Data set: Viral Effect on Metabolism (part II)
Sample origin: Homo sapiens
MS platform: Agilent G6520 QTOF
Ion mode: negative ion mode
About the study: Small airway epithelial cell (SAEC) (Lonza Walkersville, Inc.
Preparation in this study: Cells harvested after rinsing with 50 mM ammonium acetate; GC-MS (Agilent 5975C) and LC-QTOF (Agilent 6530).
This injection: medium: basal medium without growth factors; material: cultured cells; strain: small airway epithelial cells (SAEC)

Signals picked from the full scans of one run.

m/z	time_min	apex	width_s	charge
347.010	9.10	1.2e3	26	-
415.161	9.10	1.2e3	9	-
327.014	9.12	1.9e3	8	-
234.047	9.12	1.8e3	9	-
287.042	9.12	1.3e3	8	-
235.001	9.17	1.6e3	9	-
489.292	9.17	1.5e3	31	-
352.040	9.17	1.4e3	9	-
186.116	9.17	1.3e3	14	-
391.236	9.19	1.5e3	34	-
289.119	9.19	1.3e3	20	-
287.101	9.20	1.8e3	16	-
390.249	9.20	1.7e3	17	-
234.051	9.20	1.5e3	21	-
287.045	9.20	1.5e3	24	-
423.097	9.20	1.3e3	68	-
235.043	9.24	2.4e3	61	-
443.091	9.24	1.3e3	23	-
295.179	9.24	1.2e3	12	-
352.091	9.25	1.3e3	25	-
287.221	9.25	1.2e3	11	-
352.036	9.27	1.2e3	27	-
263.103	9.29	2.0e3	76	-
285.261	9.29	1.4e3	30	-
372.117	9.29	1.3e3	36	-
344.993	9.30	1.5e3	12	-
417.266	9.30	1.4e3	8	-
377.193	9.30	1.4e3	15	-
756.453	9.30	1.2e3	33	-
592.332	9.30	1.2e3	105	-
419.239	9.32	1.2e3	11	-
307.016	9.34	2.0e3	18	-
380.974	9.34	1.6e3	11	-
369.097	9.34	1.3e3	42	-
341.027	9.35	1.6e3	11	-
317.094	9.35	1.5e3	18	-
489.288	9.35	1.5e3	12	-
365.242	9.35	1.4e3	8	-
212.071	9.35	1.3e3	44	-
489.296	9.37	1.6e3	31	-
250.039	9.37	1.3e3	13	-
244.984	9.37	1.2e3	8	-
377.187	9.39	1.6e3	15	-
365.250	9.39	1.5e3	12	-
431.178	9.39	1.4e3	40	-
372.119	9.39	1.2e3	4	-
287.098	9.40	2.0e3	7	-
487.283	9.40	1.7e3	49	-
441.111	9.40	1.4e3	61	-
388.134	9.42	2.4e3	149	-
307.019	9.44	1.7e3	51	-
156.950	9.44	1.5e3	9	-
435.277	9.44	1.4e3	10	-
195.042	9.44	1.3e3	10	-
473.280	9.45	1.8e3	14	-
529.279	9.45	1.4e3	42	-
420.249	9.45	1.3e3	23	-
460.288	9.45	1.2e3	12	-
267.231	9.45	1.2e3	128	-
287.224	9.45	1.2e3	17	-
287.101	9.47	1.8e3	80	-
443.090	9.47	1.3e3	21	-
663.360	9.47	1.2e3	21	-
449.282	9.49	1.9e3	20	-
380.976	9.49	1.8e3	117	-
462.280	9.49	1.6e3	21	-
472.256	9.49	1.5e3	13	-
372.114	9.49	1.5e3	41	-
474.262	9.50	1.4e3	9	-
780.028	9.50	1.4e3	548	-
287.046	9.50	1.2e3	10	-
196.996	9.52	2.3e3	141	-
341.030	9.52	1.7e3	101	-
515.283	9.52	1.3e3	54	-
513.280	9.52	1.2e3	59	-
419.245	9.54	1.4e3	10	-
756.457	9.54	1.4e3	69	-
463.284	9.55	1.6e3	46	-
397.139	9.55	1.5e3	55	-
369.103	9.55	1.4e3	28	-
415.257	9.55	1.3e3	16	-
285.261	9.55	1.2e3	19	-
327.016	9.57	2.0e3	106	-
502.254	9.57	1.7e3	66	-
254.074	9.57	1.5e3	60	-
277.050	9.57	1.4e3	11	-
309.082	9.57	1.2e3	30	-
488.269	9.57	1.2e3	11	-
233.002	9.59	2.4e3	10	-
460.292	9.59	1.3e3	10	-
472.247	9.60	1.6e3	11	-
137.032	9.60	1.2e3	54	-
311.169	9.62	1.8e3	14	-
390.253	9.64	1.9e3	15	-
489.288	9.64	1.7e3	13	-
511.314	9.64	1.5e3	9	-
417.268	9.64	1.4e3	16	-
176.930	9.64	1.4e3	52	-
352.095	9.64	1.3e3	11	-
94.982	9.64	1.3e3	103	-
